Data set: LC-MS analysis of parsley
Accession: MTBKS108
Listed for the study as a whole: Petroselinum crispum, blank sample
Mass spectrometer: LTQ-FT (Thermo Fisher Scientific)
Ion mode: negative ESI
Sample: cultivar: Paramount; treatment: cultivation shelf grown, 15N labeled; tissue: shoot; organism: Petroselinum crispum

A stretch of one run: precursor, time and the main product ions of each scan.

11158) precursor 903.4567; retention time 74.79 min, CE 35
885.424 (1.000)
841.021 (0.255)
866.854 (0.250)
873.706 (0.223)
490.579 (0.217)
709.810 (0.152)
843.447 (0.137)
859.136 (0.135)
899.946 (0.133)
856.580 (0.131)
554.954 (0.129)
844.667 (0.124)
899.120 (0.115)
527.450 (0.076)
705.661 (0.074)
842.233 (0.073)
628.066 (0.068)
787.473 (0.067)
341.304 (0.067)
847.880 (0.067)
545.390 (0.065)
419.139 (0.057)

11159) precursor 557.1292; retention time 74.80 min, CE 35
513.203 (1.000)
510.517 (0.061)
538.849 (0.043)
471.258 (0.039)
312.708 (0.032)
349.224 (0.024)
521.436 (0.023)

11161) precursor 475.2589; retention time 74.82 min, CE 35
277.236 (1.000)

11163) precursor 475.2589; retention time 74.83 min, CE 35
277.287 (1.000)
278.250 (0.240)
197.053 (0.021)

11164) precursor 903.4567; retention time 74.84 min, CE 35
885.250 (1.000)
835.043 (0.346)
857.260 (0.320)
545.213 (0.287)
346.888 (0.269)
811.183 (0.255)
723.585 (0.247)
730.818 (0.208)
521.733 (0.200)
743.483 (0.161)
873.346 (0.160)
727.520 (0.156)
690.706 (0.149)
601.238 (0.141)
815.525 (0.139)
819.129 (0.135)
880.772 (0.128)
859.216 (0.118)
358.297 (0.115)
563.143 (0.112)
679.194 (0.095)
809.594 (0.082)

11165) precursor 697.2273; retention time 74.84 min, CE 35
501.139 (1.000)
521.212 (0.878)
679.418 (0.386)
551.395 (0.361)
415.354 (0.312)
650.649 (0.306)
503.325 (0.278)
395.280 (0.241)
471.491 (0.215)
613.224 (0.205)
297.241 (0.202)
457.254 (0.188)
311.324 (0.146)
661.824 (0.143)
341.079 (0.137)
397.284 (0.137)
489.349 (0.135)
511.464 (0.129)
355.151 (0.126)
641.555 (0.121)
243.176 (0.117)
653.026 (0.115)

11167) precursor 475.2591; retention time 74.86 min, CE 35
277.294 (1.000)
197.027 (0.021)

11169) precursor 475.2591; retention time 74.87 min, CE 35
277.275 (1.000)
278.267 (0.297)
197.022 (0.029)

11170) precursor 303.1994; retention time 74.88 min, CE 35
285.205 (1.000)
287.286 (0.027)

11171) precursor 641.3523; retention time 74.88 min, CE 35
623.442 (1.000)
597.402 (0.106)
387.340 (0.090)
545.325 (0.041)
211.119 (0.036)
598.355 (0.026)

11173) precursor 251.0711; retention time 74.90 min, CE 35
251.075 (1.000)
207.060 (0.175)
223.187 (0.152)
208.187 (0.076)
233.101 (0.058)
221.975 (0.053)
209.126 (0.050)
178.922 (0.025)
161.109 (0.019)
193.918 (0.017)
163.011 (0.016)
149.006 (0.014)
224.123 (0.013)
75.028 (0.011)
193.023 (0.011)
205.046 (0.011)
206.076 (0.010)
221.162 (0.009)
133.032 (0.008)

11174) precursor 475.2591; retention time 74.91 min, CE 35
277.247 (1.000)
278.286 (0.189)

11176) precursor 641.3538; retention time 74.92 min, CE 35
623.385 (1.000)
447.104 (0.042)
597.549 (0.041)
545.369 (0.039)
211.105 (0.026)
609.168 (0.022)
527.469 (0.022)
618.784 (0.021)

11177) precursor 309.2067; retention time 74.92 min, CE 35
291.253 (1.000)
171.143 (0.221)
201.137 (0.065)
273.284 (0.059)
281.277 (0.056)
219.212 (0.052)
209.199 (0.046)
229.138 (0.030)
263.130 (0.030)
197.228 (0.028)
265.283 (0.027)
247.211 (0.027)

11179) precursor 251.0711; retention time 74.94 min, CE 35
207.129 (1.000)
223.074 (0.685)
208.062 (0.572)
233.091 (0.498)
178.941 (0.365)
206.000 (0.269)
222.039 (0.256)
191.173 (0.238)
208.993 (0.231)
183.155 (0.187)
149.018 (0.168)
189.142 (0.167)
180.982 (0.096)
160.855 (0.090)
173.894 (0.088)
138.155 (0.075)
224.120 (0.073)
235.041 (0.071)
146.003 (0.069)
177.016 (0.062)
163.030 (0.041)
125.009 (0.037)

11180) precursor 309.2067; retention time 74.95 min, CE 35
291.265 (1.000)
171.081 (0.191)
273.192 (0.079)
201.141 (0.077)
209.158 (0.039)
265.262 (0.033)
281.261 (0.031)
219.248 (0.027)
229.262 (0.023)
213.194 (0.023)

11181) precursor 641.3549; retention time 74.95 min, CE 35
623.356 (1.000)
597.370 (0.072)
545.320 (0.065)
609.506 (0.042)
310.883 (0.040)
527.399 (0.034)
564.856 (0.034)
623.985 (0.033)
429.212 (0.029)
447.461 (0.029)
387.430 (0.026)

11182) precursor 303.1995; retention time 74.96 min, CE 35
285.178 (1.000)
287.253 (0.022)
275.136 (0.021)

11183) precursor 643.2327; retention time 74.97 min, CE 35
567.390 (1.000)
611.432 (0.925)
599.350 (0.708)
610.669 (0.128)
624.385 (0.114)
598.283 (0.046)
625.463 (0.038)
575.121 (0.024)

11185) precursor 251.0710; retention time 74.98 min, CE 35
207.115 (1.000)
223.144 (0.754)
208.056 (0.473)
221.966 (0.468)
233.182 (0.362)
208.975 (0.357)
174.157 (0.177)
163.029 (0.141)
206.162 (0.140)
179.189 (0.140)
174.854 (0.126)
161.047 (0.115)
195.228 (0.107)
235.068 (0.107)
180.982 (0.100)
188.845 (0.046)
223.936 (0.035)
148.958 (0.033)
168.959 (0.029)
130.929 (0.028)
229.017 (0.028)
191.070 (0.028)

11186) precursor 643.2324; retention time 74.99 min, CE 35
611.311 (1.000)
567.259 (0.859)
599.365 (0.606)
610.646 (0.102)
624.408 (0.090)
625.505 (0.044)
523.075 (0.021)

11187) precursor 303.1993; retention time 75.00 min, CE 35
285.208 (1.000)
287.181 (0.032)
275.101 (0.025)

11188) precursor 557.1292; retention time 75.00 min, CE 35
513.181 (1.000)
539.257 (0.057)
538.597 (0.036)
428.265 (0.034)
511.235 (0.025)

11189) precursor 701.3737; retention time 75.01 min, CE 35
505.365 (1.000)
680.879 (0.793)
683.149 (0.722)
655.004 (0.713)
332.194 (0.672)
657.411 (0.653)
639.006 (0.480)
644.689 (0.474)
637.617 (0.403)
633.606 (0.383)
377.227 (0.360)
641.683 (0.358)
672.417 (0.343)
497.294 (0.342)
547.122 (0.321)
333.402 (0.309)
660.647 (0.308)
447.257 (0.306)
645.411 (0.288)
257.313 (0.276)
545.335 (0.271)
329.142 (0.260)

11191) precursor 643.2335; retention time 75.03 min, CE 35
611.219 (1.000)
567.395 (0.822)
599.308 (0.599)
624.406 (0.097)
566.610 (0.068)
523.377 (0.035)
598.155 (0.028)
625.506 (0.026)

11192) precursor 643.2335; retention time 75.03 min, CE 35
612.329 (1.000)
568.330 (0.938)
600.388 (0.562)
611.277 (0.424)
567.337 (0.372)
599.353 (0.278)
625.507 (0.051)
626.460 (0.038)
570.591 (0.021)
433.192 (0.021)

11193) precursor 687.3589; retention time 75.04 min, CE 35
628.563 (1.000)
668.994 (0.977)
643.395 (0.849)
633.216 (0.629)
605.434 (0.587)
424.168 (0.490)
483.399 (0.463)
660.044 (0.434)
279.297 (0.400)
667.191 (0.387)
641.266 (0.370)
307.151 (0.357)
655.162 (0.316)
275.955 (0.313)
520.885 (0.297)
558.656 (0.283)
584.813 (0.242)
387.192 (0.234)
653.376 (0.217)
495.251 (0.209)
423.346 (0.181)
250.977 (0.168)

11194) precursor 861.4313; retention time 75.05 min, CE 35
699.403 (1.000)
685.664 (0.979)
675.093 (0.696)
814.635 (0.585)
607.591 (0.549)
843.437 (0.488)
815.236 (0.456)
777.385 (0.414)
505.264 (0.402)
806.178 (0.396)
331.387 (0.392)
791.643 (0.355)
625.448 (0.321)
789.210 (0.320)
336.317 (0.305)
844.732 (0.305)
671.400 (0.266)
831.580 (0.251)
713.542 (0.248)
667.580 (0.216)
771.785 (0.198)
856.396 (0.197)

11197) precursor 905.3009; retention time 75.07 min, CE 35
887.310 (1.000)
875.405 (0.495)
886.679 (0.052)
353.326 (0.028)
711.438 (0.022)
868.980 (0.021)

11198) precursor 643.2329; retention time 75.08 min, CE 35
612.374 (1.000)
568.317 (0.808)
600.290 (0.671)
611.271 (0.206)
599.306 (0.184)
567.320 (0.167)
625.475 (0.038)
608.464 (0.036)
401.351 (0.024)

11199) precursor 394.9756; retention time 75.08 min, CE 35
331.097 (1.000)

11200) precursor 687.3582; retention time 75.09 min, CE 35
641.230 (1.000)
655.511 (0.821)
423.414 (0.774)
651.246 (0.752)
643.131 (0.662)
669.224 (0.514)
659.375 (0.507)
421.416 (0.359)
472.096 (0.335)
611.359 (0.322)
641.858 (0.305)
498.807 (0.303)
485.660 (0.285)
559.480 (0.278)
657.358 (0.250)
601.306 (0.243)
619.315 (0.229)
471.351 (0.202)
627.509 (0.197)
630.035 (0.195)
363.065 (0.185)
281.252 (0.184)

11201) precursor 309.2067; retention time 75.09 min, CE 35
292.231 (1.000)
183.045 (0.178)
291.264 (0.133)
171.018 (0.084)
172.073 (0.079)
274.293 (0.063)
202.058 (0.044)
201.041 (0.039)

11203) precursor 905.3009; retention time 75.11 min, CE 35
887.378 (1.000)
875.405 (0.441)
886.776 (0.139)
661.245 (0.032)
769.414 (0.025)
711.215 (0.024)
353.129 (0.024)
663.390 (0.022)

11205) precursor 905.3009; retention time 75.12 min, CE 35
888.345 (1.000)
876.365 (0.328)
887.196 (0.236)
770.353 (0.039)
711.787 (0.037)
875.324 (0.035)
353.262 (0.030)
845.546 (0.022)
767.737 (0.021)

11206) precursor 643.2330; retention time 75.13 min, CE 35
612.358 (1.000)
568.315 (0.911)
600.313 (0.751)
611.204 (0.519)
567.386 (0.469)
599.346 (0.438)
625.438 (0.064)
568.948 (0.022)

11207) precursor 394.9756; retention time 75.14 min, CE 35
331.112 (1.000)
377.246 (0.026)

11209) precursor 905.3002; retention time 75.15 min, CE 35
887.269 (1.000)
875.297 (0.362)
353.200 (0.049)
769.246 (0.043)

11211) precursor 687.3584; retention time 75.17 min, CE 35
668.862 (1.000)
567.450 (0.898)
637.087 (0.595)
309.250 (0.590)
599.395 (0.556)
597.268 (0.551)
655.324 (0.528)
603.323 (0.499)
379.451 (0.468)
297.215 (0.467)
670.697 (0.438)
651.835 (0.432)
251.161 (0.418)
308.340 (0.418)
445.894 (0.411)
515.058 (0.406)
553.658 (0.383)
643.301 (0.355)
485.147 (0.342)
623.324 (0.332)
320.997 (0.325)
640.960 (0.284)

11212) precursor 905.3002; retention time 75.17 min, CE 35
888.357 (1.000)
887.217 (0.892)
876.442 (0.349)
875.358 (0.204)
353.255 (0.071)
593.208 (0.046)
676.312 (0.035)

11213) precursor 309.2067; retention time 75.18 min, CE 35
292.238 (1.000)
182.932 (0.159)
291.255 (0.131)
171.112 (0.074)
172.152 (0.058)
274.325 (0.042)
202.126 (0.037)
201.171 (0.032)

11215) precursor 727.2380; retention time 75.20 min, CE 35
551.232 (1.000)
501.269 (0.927)
709.394 (0.230)
537.348 (0.174)
519.191 (0.173)
533.241 (0.137)
371.168 (0.129)
341.339 (0.123)
515.249 (0.116)
353.322 (0.105)
457.429 (0.102)
409.274 (0.093)
680.487 (0.087)
395.327 (0.086)
708.502 (0.075)
338.894 (0.071)
489.253 (0.061)
681.516 (0.060)
643.201 (0.055)
311.150 (0.053)
495.079 (0.052)
297.021 (0.048)

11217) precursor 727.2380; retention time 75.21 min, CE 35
551.256 (1.000)
501.293 (0.990)
502.155 (0.376)
519.211 (0.287)
552.217 (0.243)
709.359 (0.177)
353.177 (0.156)
537.237 (0.151)
683.342 (0.149)
395.248 (0.142)
515.325 (0.125)
520.247 (0.118)
341.228 (0.102)
457.350 (0.093)
533.323 (0.092)
710.319 (0.085)
409.393 (0.083)
684.388 (0.082)
371.200 (0.076)
311.230 (0.072)
534.301 (0.065)
489.435 (0.065)

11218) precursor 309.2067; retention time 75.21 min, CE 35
292.276 (1.000)
183.009 (0.193)
172.130 (0.063)
170.972 (0.053)
201.209 (0.042)
202.069 (0.028)

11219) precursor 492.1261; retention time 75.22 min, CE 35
456.337 (1.000)
454.189 (0.506)
455.416 (0.447)
445.418 (0.117)
417.503 (0.044)
446.396 (0.044)
473.438 (0.036)
464.545 (0.027)

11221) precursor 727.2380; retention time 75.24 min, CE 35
501.215 (1.000)
551.278 (0.886)
709.293 (0.165)
537.306 (0.154)
519.293 (0.149)
683.334 (0.133)
395.266 (0.132)
371.138 (0.121)
533.341 (0.114)
409.217 (0.102)
353.176 (0.101)
457.157 (0.088)
515.356 (0.086)
341.159 (0.067)
489.285 (0.059)
311.247 (0.050)
351.136 (0.037)
355.328 (0.035)
309.307 (0.032)
297.340 (0.031)
340.160 (0.030)
327.044 (0.028)

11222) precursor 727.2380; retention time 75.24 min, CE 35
501.242 (1.000)
551.211 (0.841)
502.320 (0.204)
552.353 (0.199)
519.276 (0.194)
353.242 (0.175)
395.158 (0.154)
533.348 (0.143)
371.197 (0.140)
709.250 (0.137)
683.294 (0.127)
537.249 (0.125)
515.276 (0.093)
341.265 (0.080)
457.295 (0.077)
520.325 (0.063)
409.109 (0.056)
339.160 (0.051)
710.234 (0.049)
489.253 (0.045)
684.361 (0.041)
309.272 (0.040)

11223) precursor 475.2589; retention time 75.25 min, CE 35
277.258 (1.000)
457.239 (0.024)
460.304 (0.023)
431.066 (0.021)
429.235 (0.021)

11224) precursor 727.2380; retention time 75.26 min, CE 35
502.244 (1.000)
552.258 (0.871)
501.354 (0.413)
551.425 (0.366)
520.331 (0.245)
684.256 (0.208)
371.178 (0.162)
710.251 (0.162)
395.207 (0.144)
516.241 (0.110)
553.380 (0.107)
538.344 (0.107)
353.245 (0.103)
372.178 (0.102)
503.296 (0.101)
354.256 (0.091)
537.339 (0.085)
458.183 (0.080)
515.359 (0.079)
711.606 (0.076)
342.220 (0.070)
396.254 (0.070)

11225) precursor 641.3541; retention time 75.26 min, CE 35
624.530 (1.000)
610.276 (0.432)
598.269 (0.346)
566.353 (0.256)
388.260 (0.059)
623.578 (0.055)
528.315 (0.052)
546.433 (0.045)
482.170 (0.044)
462.315 (0.038)
424.318 (0.037)
617.024 (0.031)
387.406 (0.030)
595.926 (0.029)
568.749 (0.029)
627.234 (0.028)
611.191 (0.027)
400.670 (0.021)

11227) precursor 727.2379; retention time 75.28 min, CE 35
501.198 (1.000)
551.225 (0.966)
519.229 (0.163)
533.381 (0.135)
709.210 (0.133)
515.255 (0.123)
341.186 (0.111)
395.144 (0.103)
353.208 (0.101)
371.215 (0.097)
683.256 (0.092)
537.280 (0.074)
311.239 (0.070)
503.148 (0.067)
457.273 (0.061)
489.242 (0.057)
309.228 (0.051)
355.236 (0.036)
351.307 (0.034)
327.284 (0.033)
339.212 (0.033)
323.127 (0.033)

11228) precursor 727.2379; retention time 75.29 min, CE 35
501.210 (1.000)
551.228 (0.916)
552.176 (0.224)
502.305 (0.202)
519.241 (0.170)
353.080 (0.132)
709.194 (0.126)
371.089 (0.125)
395.256 (0.120)
533.126 (0.106)
683.312 (0.097)
341.189 (0.084)
457.284 (0.076)
409.195 (0.075)
537.190 (0.074)
515.235 (0.072)
534.182 (0.061)
709.919 (0.052)
396.175 (0.042)
354.116 (0.040)
489.332 (0.037)
207.066 (0.034)

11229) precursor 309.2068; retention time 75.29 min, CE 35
291.231 (1.000)
171.044 (0.103)
201.086 (0.051)
273.204 (0.039)

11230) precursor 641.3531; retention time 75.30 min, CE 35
623.405 (1.000)
387.260 (0.049)
597.547 (0.039)
447.391 (0.036)
545.346 (0.032)
609.194 (0.032)
565.359 (0.025)

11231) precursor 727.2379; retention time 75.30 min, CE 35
502.312 (1.000)
552.293 (0.756)
501.266 (0.424)
551.378 (0.334)
710.279 (0.197)
684.392 (0.165)
534.336 (0.152)
553.322 (0.147)
520.344 (0.145)
503.276 (0.119)
396.167 (0.115)
341.195 (0.111)
519.261 (0.103)
516.262 (0.086)
354.253 (0.080)
395.281 (0.080)
340.280 (0.075)
538.373 (0.070)
371.311 (0.063)
353.198 (0.061)
490.362 (0.059)
372.146 (0.054)

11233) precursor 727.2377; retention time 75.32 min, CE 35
502.296 (1.000)
552.274 (0.889)
501.221 (0.369)
551.244 (0.322)
520.262 (0.185)
710.184 (0.181)
553.260 (0.178)
503.294 (0.153)
684.305 (0.135)
534.262 (0.123)
538.187 (0.119)
353.072 (0.113)
516.242 (0.097)
396.277 (0.092)
341.132 (0.086)
354.149 (0.080)
395.247 (0.073)
519.489 (0.060)
342.272 (0.060)
372.171 (0.060)
255.147 (0.059)
371.204 (0.056)

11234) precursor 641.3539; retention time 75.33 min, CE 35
623.441 (1.000)
565.356 (0.063)
447.222 (0.037)
211.161 (0.037)
387.342 (0.034)
545.339 (0.034)
597.256 (0.030)

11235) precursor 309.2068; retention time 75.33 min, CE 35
291.242 (1.000)
171.175 (0.098)
201.187 (0.046)
273.325 (0.028)

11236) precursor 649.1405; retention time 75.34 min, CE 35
605.381 (1.000)
630.834 (0.150)
604.633 (0.142)
626.868 (0.128)
535.592 (0.096)
465.206 (0.091)
589.062 (0.077)
537.361 (0.064)
545.134 (0.061)
631.453 (0.053)
485.413 (0.046)
479.051 (0.040)
603.582 (0.037)
595.565 (0.034)
542.619 (0.031)
466.307 (0.031)
540.644 (0.029)
612.648 (0.028)
436.967 (0.027)
575.914 (0.026)
399.212 (0.025)
511.087 (0.025)

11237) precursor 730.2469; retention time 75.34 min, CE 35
503.297 (1.000)
554.399 (0.552)
553.448 (0.461)
502.319 (0.385)
504.284 (0.369)
552.447 (0.368)
396.477 (0.257)
354.285 (0.250)
686.317 (0.214)
521.277 (0.189)
711.527 (0.172)
501.337 (0.159)
520.560 (0.140)
712.350 (0.136)
395.421 (0.116)
539.317 (0.097)
517.365 (0.095)
353.342 (0.085)
522.458 (0.084)
540.247 (0.084)
537.283 (0.077)
534.393 (0.074)
